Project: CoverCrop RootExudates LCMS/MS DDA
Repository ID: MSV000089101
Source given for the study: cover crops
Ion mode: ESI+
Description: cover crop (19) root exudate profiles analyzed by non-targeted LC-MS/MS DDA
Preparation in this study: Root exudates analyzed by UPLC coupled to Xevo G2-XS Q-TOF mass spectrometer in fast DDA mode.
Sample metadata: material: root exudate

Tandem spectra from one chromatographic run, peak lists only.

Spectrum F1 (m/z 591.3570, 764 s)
#mass;Rel. Int.
90.064;12
100.109;12
173.156;11
230.097;15
237.152;12
245.031;11
249.072;16
301.093;17
341.027;14
380.334;16
446.331;11
447.293;15
479.564;17
508.271;14
522.298;12
544.461;12
551.303;11
555.359;17
573.126;17
573.363;18
591.353;100

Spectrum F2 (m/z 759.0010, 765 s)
#mass;Rel. Int.
117.091;6
184.075;41
208.150;17
214.111;31
221.082;6
240.158;7
251.171;6
278.187;9
282.057;9
365.096;6
415.264;7
417.048;12
423.297;6
430.104;6
463.830;6
491.160;6
510.381;13
573.502;6
616.475;6
679.658;6
692.379;7
723.475;15
732.426;6
732.551;7
751.679;6
758.994;100

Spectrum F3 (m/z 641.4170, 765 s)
#mass;Rel. Int.
259.062;63
315.166;56
580.725;76
584.413;56
601.964;53
602.149;81
607.067;100
624.499;53

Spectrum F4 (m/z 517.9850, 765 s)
#mass;Rel. Int.
96.921;64
147.005;81
179.025;72
217.043;86
217.079;100
223.145;67
249.992;53
301.226;94
343.335;50
363.170;58
365.169;56
418.245;64
421.233;53
428.262;64
457.455;75
476.992;53
477.222;89
477.354;61
482.215;50
483.532;58

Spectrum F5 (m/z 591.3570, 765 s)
#mass;Rel. Int.
123.112;83
177.137;100
179.116;60
259.097;90
269.135;97
283.028;60
295.191;67
313.923;60
327.253;87
379.148;63
402.203;60
419.279;67
438.236;90
448.989;60
449.308;80
458.987;80
505.303;97
507.350;67
524.411;67
529.472;63
550.239;77
551.416;70
575.523;67

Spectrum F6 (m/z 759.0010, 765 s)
#mass;Rel. Int.
99.078;5
115.076;5
173.132;8
184.067;20
184.076;32
203.147;5
221.140;6
223.080;6
261.100;6
297.247;6
333.255;7
344.224;6
355.075;8
356.075;11
450.299;5
495.354;5
546.984;5
574.486;10
617.324;6
617.555;11
632.474;6
676.968;6
742.671;6
750.560;18
758.995;100

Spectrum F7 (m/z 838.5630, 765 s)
#mass;Rel. Int.
144.071;6
231.056;4
232.122;6
256.944;5
305.155;4
357.076;6
358.065;4
388.778;4
413.251;4
466.267;4
496.751;4
542.744;4
589.074;18
615.604;5
652.970;5
755.460;4
781.414;5
796.503;4
797.013;12
822.459;5
838.554;100

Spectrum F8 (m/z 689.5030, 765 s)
#mass;Rel. Int.
118.092;42
157.102;84
169.046;37
186.107;30
186.126;54
232.059;30
274.140;27
317.217;28
330.197;51
415.341;30
431.240;30
447.293;37
504.307;51
529.481;28
549.493;64
590.339;33
591.407;28
593.711;42
604.943;39
617.400;30
630.319;36
634.356;36
649.443;58
662.389;27
666.780;82
671.466;100
672.491;34
686.354;36

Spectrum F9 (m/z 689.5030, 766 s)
#mass;Rel. Int.
133.087;23
165.091;31
233.179;90
237.156;100
308.219;26
411.339;43
442.268;22
473.313;23
503.316;26
547.035;25
608.985;88
649.049;35
661.414;30
670.097;30

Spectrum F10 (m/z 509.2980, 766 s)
#mass;Rel. Int.
73.029;19
129.100;27
133.083;17
133.089;34
233.149;19
262.996;20
276.105;27
283.173;59
311.262;28
324.863;19
379.091;39
387.736;28
393.299;23
395.142;22
407.105;22
468.346;29
468.365;100
469.302;20
469.319;53
469.343;44
480.308;35
491.425;21

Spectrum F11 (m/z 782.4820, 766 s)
#mass;Rel. Int.
146.980;2
161.117;2
162.119;2
181.193;3
207.843;5
225.060;2
393.296;7
395.217;2
403.188;2
413.273;6
418.251;2
483.042;2
493.067;2
506.908;3
511.098;3
530.850;2
550.602;2
580.263;3
624.148;3
624.467;2
675.385;2
696.451;3
711.429;3
723.496;2
733.436;2
739.577;6
752.974;2
752.994;3
753.470;2
753.978;4
782.491;100

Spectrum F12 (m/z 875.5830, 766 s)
#mass;Rel. Int.
133.086;3
257.248;3
355.091;3
405.318;3
485.356;4
533.812;3
641.417;3
643.139;4
705.083;3
714.105;2
730.985;2
742.234;3
744.541;3
756.546;4
762.308;3
763.858;2
774.475;3
775.981;2
782.523;14
850.391;3
867.488;5
875.580;100

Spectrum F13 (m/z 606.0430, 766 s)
#mass;Rel. Int.
59.048;5
161.127;4
166.087;4
171.020;5
228.166;4
234.222;7
264.087;4
315.148;4
335.173;4
382.977;6
396.709;4
408.335;5
409.944;4
419.078;4
425.966;4
511.777;7
567.045;9
606.052;100

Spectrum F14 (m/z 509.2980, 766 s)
#mass;Rel. Int.
82.074;27
99.122;30
123.061;100
196.875;28
217.064;30
251.117;27
273.112;39
288.163;30
333.199;70
396.405;51
430.374;37
468.354;79
468.389;57
469.348;45
471.397;30
509.300;55

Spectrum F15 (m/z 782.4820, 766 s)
#mass;Rel. Int.
90.063;17
146.983;17
162.855;26
200.124;22
245.150;22
292.224;26
293.205;16
393.298;100
404.862;22
413.273;62
430.160;17
456.689;19
467.303;43
523.411;19
557.917;15
573.443;27
584.276;17
599.496;18
641.484;16
662.259;29
664.126;17
668.892;15
671.423;20
687.426;15
723.499;30
737.531;53
738.489;21
739.047;22
752.471;15
752.969;17
780.480;22

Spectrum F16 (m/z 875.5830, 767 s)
#mass;Rel. Int.
116.085;20
185.194;31
325.142;24
334.237;22
377.062;20
393.214;37
440.281;24
498.008;27
588.780;27
629.233;27
708.501;100
714.573;21
730.462;46
761.493;25
775.003;43
782.508;38
847.073;22

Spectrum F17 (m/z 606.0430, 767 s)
#mass;Rel. Int.
159.110;11
177.085;9
187.144;13
189.780;7
217.092;18
239.150;10
252.093;7
255.061;28
265.098;8
300.073;8
301.054;8
335.069;9
347.338;10
406.292;7
438.248;11
475.334;13
505.269;14
548.309;12
548.468;8
549.369;8
549.431;7
563.405;22
569.248;8
606.045;100

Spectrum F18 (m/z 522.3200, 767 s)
#mass;Rel. Int.
80.953;27
95.083;48
97.102;36
133.087;27
151.070;100
156.086;30
208.031;25
222.149;29
267.213;27
318.787;73
321.161;25
367.812;29
368.292;34
384.266;25
417.230;27
419.036;32
438.333;25
441.802;26
481.300;32
481.365;34
487.423;25
507.765;32

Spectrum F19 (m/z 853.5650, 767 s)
#mass;Rel. Int.
102.053;3
353.864;4
452.246;4
463.058;5
577.469;4
620.415;3
629.404;3
639.819;3
645.417;3
646.498;3
654.426;3
730.956;4
753.004;5
779.648;3
781.981;5
785.348;3
795.435;3
818.294;3
850.310;3
853.566;100

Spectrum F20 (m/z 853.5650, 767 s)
#mass;Rel. Int.
289.993;3
389.192;2
397.273;3
410.201;3
410.289;8
423.017;2
449.693;2
457.256;3
493.007;3
540.811;2
565.513;3
566.090;3
621.412;2
654.116;2
683.342;2
686.980;5
708.953;3
730.477;3
737.564;2
765.945;4
772.914;2
794.441;2
795.426;3
812.993;3
837.409;3
853.562;100

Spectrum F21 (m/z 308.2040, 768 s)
#mass;Rel. Int.
95.045;33
98.968;46
98.984;28
100.970;33
107.050;27
143.084;100
163.059;43
163.105;31
171.119;30
172.942;40
177.085;27
205.076;37
205.100;27
217.197;30
226.125;84
249.075;82
250.173;46
252.088;30
272.180;28

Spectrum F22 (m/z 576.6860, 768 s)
#mass;Rel. Int.
161.097;46
174.125;40
217.083;40
218.977;40
247.121;52
297.130;44
312.793;36
321.120;100
352.302;36
357.205;46
379.195;42
411.162;54
415.040;50
441.875;98
443.391;38
451.828;36
458.027;46
487.128;36
546.371;40

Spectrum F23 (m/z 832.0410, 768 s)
#mass;Rel. Int.
141.075;5
211.823;3
221.081;20
222.080;3
247.165;4
281.050;26
282.055;7
295.111;5
341.023;13
347.238;3
355.072;100
356.073;11
356.096;7
401.982;3
413.265;4
415.028;8
429.099;7
430.103;4
435.390;4
446.144;7
479.877;4
490.316;4
504.128;4
515.854;5
577.124;3
605.211;4
640.743;6
686.470;5
712.762;6
716.449;4
730.970;3
748.123;4
774.200;9
791.006;4
816.192;3

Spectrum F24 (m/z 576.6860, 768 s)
#mass;Rel. Int.
73.061;59
117.096;66
157.098;75
165.129;56
266.201;59
284.245;56
291.129;100
321.129;56
366.215;56
473.176;56
531.383;56

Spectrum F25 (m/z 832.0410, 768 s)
#mass;Rel. Int.
168.128;7
207.034;4
221.084;21
221.094;14
266.993;4
281.020;4
281.058;24
292.824;6
295.103;8
295.111;22
296.113;11
355.073;100
356.077;23
361.199;4
369.145;6
373.202;6
414.278;4
429.088;4
493.777;4
503.112;8
504.130;5
543.192;4
562.122;10
577.115;4
578.127;10
591.358;7
644.867;4
664.415;4
685.935;4
686.438;5
686.697;4
686.951;7
730.982;4
741.171;4
800.454;4
815.584;6

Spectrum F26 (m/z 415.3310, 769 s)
#mass;Rel. Int.
91.054;33
95.084;33
107.080;22
109.098;28
111.079;20
111.115;19
135.113;22
145.105;34
147.113;18
147.120;27
149.130;19
156.015;18
157.102;28
159.118;18
163.114;18
163.145;33
171.125;29
175.110;45
177.095;17
189.131;32
212.157;17
213.164;30
216.145;18
217.991;17
225.163;20
229.158;30
244.180;17
253.186;21
269.207;31
339.303;17
358.332;18
379.344;75
380.337;26
397.339;64
397.353;100
398.357;51

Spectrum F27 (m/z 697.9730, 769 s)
#mass;Rel. Int.
97.102;13
122.105;14
131.078;15
144.076;14
161.019;17
201.088;12
251.019;14
287.179;13
304.963;14
311.300;21
329.191;12
333.208;14
433.275;14
491.412;15
493.079;12
525.282;12
561.001;12
573.884;17
585.760;12
600.516;12
616.955;26
632.519;14
657.512;14
657.581;13
658.494;13
662.508;14
664.401;17
664.446;67
664.939;100
665.444;26
669.485;30
670.434;13

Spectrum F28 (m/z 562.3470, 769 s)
#mass;Rel. Int.
111.112;63
123.108;44
189.005;63
203.177;44
296.050;51
317.956;51
320.033;63
321.918;100
347.194;83
388.300;98
397.139;44
439.805;83
461.372;51
495.984;81
515.494;56
535.347;51

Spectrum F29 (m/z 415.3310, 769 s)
#mass;Rel. Int.
67.059;15
69.072;18
77.040;15
81.071;54
97.068;13
109.067;28
109.102;52
117.072;15
119.085;29
123.121;31
145.100;26
149.106;17
151.152;15
159.103;19
163.149;26
172.121;16
173.131;32
175.107;41
177.129;26
187.145;21
209.081;20
233.233;13
241.206;19
253.196;25
253.204;16
254.206;19
271.211;14
285.235;25
318.280;13
355.306;17
356.305;13
379.336;26
388.249;16
397.346;100
398.343;19
398.366;20

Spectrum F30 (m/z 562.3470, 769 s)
#mass;Rel. Int.
141.164;36
144.938;32
168.096;29
203.139;55
222.082;37
243.947;31
265.184;65
324.218;39
361.172;53
395.225;32
425.204;100
431.106;40
431.309;45
481.166;34
522.301;61

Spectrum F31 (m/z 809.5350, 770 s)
#mass;Rel. Int.
441.190;2
555.331;3
605.338;3
620.412;4
623.473;2
644.495;2
653.580;3
664.426;2
664.938;5
665.411;2
672.140;3
693.433;2
703.446;2
704.819;4
726.974;2
736.874;2
745.890;4
751.574;5
764.359;2
768.098;2
788.459;2
792.033;3
792.515;4
794.840;2
809.545;100

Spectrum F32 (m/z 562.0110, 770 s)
#mass;Rel. Int.
95.096;88
154.956;48
196.004;100
213.220;93
223.100;52
237.181;71
321.212;79
335.061;60
351.948;67
364.197;88
414.179;55
478.397;62
489.185;50
495.302;88
522.323;43
527.432;69
532.548;62
554.896;48

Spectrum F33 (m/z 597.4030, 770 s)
#mass;Rel. Int.
89.053;31
133.092;42
149.093;25
161.056;27
166.114;22
203.102;23
283.179;22
320.220;57
336.912;26
371.230;38
388.858;23
462.012;38
462.288;100
470.749;32
481.359;30
495.732;30
536.171;63
579.455;22

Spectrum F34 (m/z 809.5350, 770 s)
#mass;Rel. Int.
80.949;2
176.140;2
248.145;2
255.232;2
291.710;3
313.200;3
369.788;2
373.193;2
413.185;2
487.006;2
519.434;3
630.606;3
683.447;3
687.927;2
688.353;3
700.599;6
719.038;3
719.781;3
737.931;3
752.484;2
765.494;2
780.097;2
781.551;2
794.434;2
809.538;100

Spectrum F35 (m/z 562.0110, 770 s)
#mass;Rel. Int.
98.068;49
199.144;39
238.171;43
267.057;55
283.833;39
297.076;49
297.130;37
321.172;73
395.206;47
463.375;41
465.320;100
483.348;55
504.159;49
559.585;51

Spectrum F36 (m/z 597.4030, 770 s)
#mass;Rel. Int.
114.043;35
133.089;54
163.113;39
239.174;39
256.825;37
279.146;39
286.162;33
309.223;33
312.867;37
319.056;35
329.311;48
370.935;39
371.244;33
423.333;44
424.220;35
427.875;100
428.175;33
433.032;33
463.221;33
465.205;33
470.081;37
488.307;39
488.807;37
556.104;44
579.496;35

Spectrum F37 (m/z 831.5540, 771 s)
#mass;Rel. Int.
117.096;1
208.032;2
221.074;3
221.089;10
281.051;18
282.056;1
283.064;2
295.108;3
295.118;2
312.902;2
355.058;10
355.074;29
356.066;9
356.089;5
415.030;2
427.877;2
429.055;2
461.189;2
489.054;5
503.102;6
546.192;1
558.588;2
577.143;5
578.122;2
604.611;2
620.920;3
630.411;1
652.788;1
701.638;1
705.578;2
725.432;2
738.891;2
775.539;2
784.856;2
789.039;2
831.553;100

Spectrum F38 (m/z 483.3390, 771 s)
#mass;Rel. Int.
80.947;29
117.094;44
133.084;22
133.091;56
171.013;24
173.111;50
225.144;23
229.085;42
233.077;29
243.109;100
245.106;24
259.010;24
324.362;26
325.114;28
356.972;26
357.141;28
357.156;26
358.152;27
383.354;31
425.371;63
439.154;27
442.304;90
443.289;27
447.381;26
474.227;23

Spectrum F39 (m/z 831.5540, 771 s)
#mass;Rel. Int.
116.052;2
175.134;3
221.080;8
221.087;19
267.999;2
281.055;14
281.068;6
282.048;2
295.101;2
295.117;2
341.014;3
341.043;3
345.650;2
355.074;51
356.069;6
405.190;3
413.836;3
415.039;4
416.037;2
429.088;7
429.098;4
435.320;2
494.530;2
503.123;9
503.235;2
504.108;3
645.478;2
665.454;4
788.409;2
795.283;2
814.618;2
831.557;100

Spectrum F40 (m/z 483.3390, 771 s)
#mass;Rel. Int.
89.060;64
89.064;31
95.082;26
126.974;32
132.999;24
133.086;28
140.907;26
171.010;70
171.098;24
207.107;25
226.937;34
233.053;26
282.215;39
303.122;36
319.201;24
354.125;58
391.227;24
399.237;32
402.416;24
424.070;24
435.209;25
435.839;38
441.314;24
442.297;99
442.314;59
443.316;100
466.292;26
